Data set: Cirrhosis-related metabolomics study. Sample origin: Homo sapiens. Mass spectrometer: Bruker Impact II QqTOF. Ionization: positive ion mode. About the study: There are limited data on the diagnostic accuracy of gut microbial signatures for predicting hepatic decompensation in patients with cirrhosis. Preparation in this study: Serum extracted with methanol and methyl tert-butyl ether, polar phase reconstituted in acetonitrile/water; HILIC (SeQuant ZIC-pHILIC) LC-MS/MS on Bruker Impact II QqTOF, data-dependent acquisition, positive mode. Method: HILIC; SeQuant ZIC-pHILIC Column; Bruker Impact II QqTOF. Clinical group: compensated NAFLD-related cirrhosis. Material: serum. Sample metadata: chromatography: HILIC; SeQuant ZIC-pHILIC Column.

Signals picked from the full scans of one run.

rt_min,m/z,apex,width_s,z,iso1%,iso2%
19.83,217.037,7.0e2,26,-,-,-
19.90,246.205,7.4e2,28,-,-,-
19.93,277.012,5.8e2,3,-,-,-
19.94,163.016,5.1e2,7,-,-,-
19.98,311.201,7.3e2,14,-,-,-
20.04,175.026,8.0e2,72,-,-,-
20.08,73.065,6.3e2,6,-,-,-
20.08,173.983,5.5e2,9,-,-,-
20.10,277.014,3.8e2,3,-,-,-
20.13,329.213,4.9e2,9,-,-,-
20.17,329.209,5.3e2,3,-,-,-
20.17,173.984,5.1e2,3,-,-,-
20.20,311.202,8.9e2,11,-,-,-
20.22,305.967,5.3e2,5,-,-,-
20.23,163.017,4.4e2,5,-,-,-
20.24,329.212,4.6e2,8,-,-,-
20.27,116.985,6.3e2,12,-,-,-
20.32,217.037,7.3e2,17,-,-,-
20.35,305.967,6.2e2,6,-,-,-
20.36,73.065,3.9e2,2,-,-,-
20.40,157.015,1.1e3,6,-,-,-
20.45,125.070,9.4e2,2,-,-,-
20.46,163.016,5.5e2,7,-,-,-
20.46,311.200,8.7e2,31,-,-,-
20.48,173.983,5.6e2,4,-,-,-
20.51,315.233,1.0e3,4,-,-,-
20.53,158.995,8.1e2,17,-,-,-
20.53,177.005,5.8e2,17,-,-,-
20.54,116.985,5.8e2,8,-,-,-
20.54,305.968,5.8e2,8,-,-,-
20.57,246.207,5.6e2,4,-,-,-
20.59,329.213,5.3e2,5,-,-,-
20.63,217.037,7.6e2,78,-,-,-
20.65,219.053,4.8e2,6,-,-,-
20.67,158.994,7.1e2,17,-,-,-
20.71,329.212,6.6e2,4,-,-,-
20.74,315.230,6.4e2,4,-,-,-
20.77,177.005,5.6e2,11,-,-,-
20.78,305.968,4.9e2,2,-,-,-
20.83,175.026,8.0e2,8,-,-,-
